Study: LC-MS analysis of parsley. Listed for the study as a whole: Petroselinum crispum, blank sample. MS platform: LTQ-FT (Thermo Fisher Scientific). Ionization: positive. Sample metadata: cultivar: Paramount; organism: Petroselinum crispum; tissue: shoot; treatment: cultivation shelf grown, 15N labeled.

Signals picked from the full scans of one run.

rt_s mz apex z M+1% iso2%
2863 440.112 5.7e4 - - -
2863 186.813 5.6e4 3 52 -
2863 162.543 5.2e4 - - -
2863 145.267 5.1e4 - - -
2863 100.474 4.8e4 - - -
2863 187.392 4.6e4 - - -
2863 100.449 4.3e4 - - -
2863 262.455 4.2e4 - - -
2863 171.079 3.9e4 - - -
2863 1269.851 3.8e4 - - -
2863 359.887 3.8e4 - - -
2863 155.331 3.8e4 - - -
2863 155.388 3.7e4 - - -
2863 441.951 3.7e4 - - -
2863 171.009 3.5e4 - - -
2863 162.604 3.5e4 - - -
2863 843.092 3.5e4 - - -
2863 360.248 3.5e4 - - -
2863 147.917 3.5e4 - - -
2863 296.588 3.4e4 - - -
2863 155.321 3.4e4 - - -
2863 155.264 3.3e4 - - -
2863 118.772 3.3e4 - - -
2863 262.295 3.2e4 - - -
2863 216.499 3.2e4 - - -
2863 649.950 3.2e4 - - -
2863 562.950 3.0e4 - - -
2863 654.134 3.0e4 - - -
2863 1258.497 2.9e4 - - -
2863 100.545 2.9e4 - - -
2863 645.215 2.9e4 - - -
2863 650.947 2.8e4 3 144 -
2863 652.218 2.8e4 - - -
2863 186.648 2.8e4 - - -
2863 437.382 2.7e4 - - -
2863 645.172 2.7e4 - - -
2863 1344.871 2.7e4 - - -
2863 147.969 2.7e4 - - -
2863 959.668 2.6e4 - - -
2863 1120.599 2.6e4 - - -
2863 1124.103 2.6e4 - - -
2863 648.202 2.6e4 - - -
2863 516.972 2.6e4 - - -
2863 747.083 2.5e4 - - -
2863 652.213 2.5e4 - - -
2863 118.638 2.4e4 - - -
2863 429.571 2.3e4 - - -
2863 560.318 2.3e4 - - -
2863 650.927 2.3e4 2 82 -
2863 145.166 2.1e4 - - -
2863 650.760 2.1e4 - - -
2863 144.100 2.1e4 - - -
2863 100.569 2.0e4 - - -
2863 1344.784 2.0e4 - - -
2863 651.394 1.9e4 - - -
2863 651.404 1.9e4 - - -
2863 650.881 1.9e4 2 104 -
2863 429.563 1.8e4 - - -
2863 296.751 1.8e4 - - -
2863 650.870 1.7e4 2 125 -
2863 296.670 1.7e4 - - -
2865 217.615 9.2e4 - - -
2865 118.904 8.9e4 - - -
2865 118.971 7.2e4 - - -
2865 646.160 6.2e4 - - -
2865 438.742 5.6e4 - - -
2865 217.282 5.4e4 - - -
2865 651.053 4.5e4 - - -
2865 108.502 4.3e4 - - -
2865 1254.795 4.3e4 - - -
2865 130.154 4.2e4 - - -
2865 187.063 4.2e4 - - -
2865 661.344 4.0e4 - - -
2865 1302.281 3.6e4 - - -
2865 964.819 3.4e4 - - -
2865 581.519 3.0e4 - - -
2865 100.593 2.9e4 - - -
2865 526.140 2.9e4 - - -
2865 100.545 2.8e4 - - -
2865 967.415 2.8e4 - - -
2865 108.669 2.6e4 - - -
2865 324.336 2.5e4 - - -
2865 689.122 2.5e4 - - -
2865 647.188 2.5e4 - - -
2865 118.938 2.3e4 - - -
2865 217.839 2.2e4 - - -
2865 145.217 2.1e4 - - -
2865 100.426 2.1e4 - - -
2865 650.943 2.1e4 2 90 -
2865 673.218 2.0e4 - - -
2865 262.613 2.0e4 - - -
2865 100.521 2.0e4 - - -
2865 440.124 1.9e4 - - -
2865 100.569 1.9e4 - - -
2865 650.907 1.8e4 2 94 -
2865 610.562 1.8e4 - - -
2865 839.159 1.7e4 - - -
2867 162.732 1.2e5 - - -
2867 118.738 1.2e5 3 23 -
2867 130.195 1.1e5 - - -
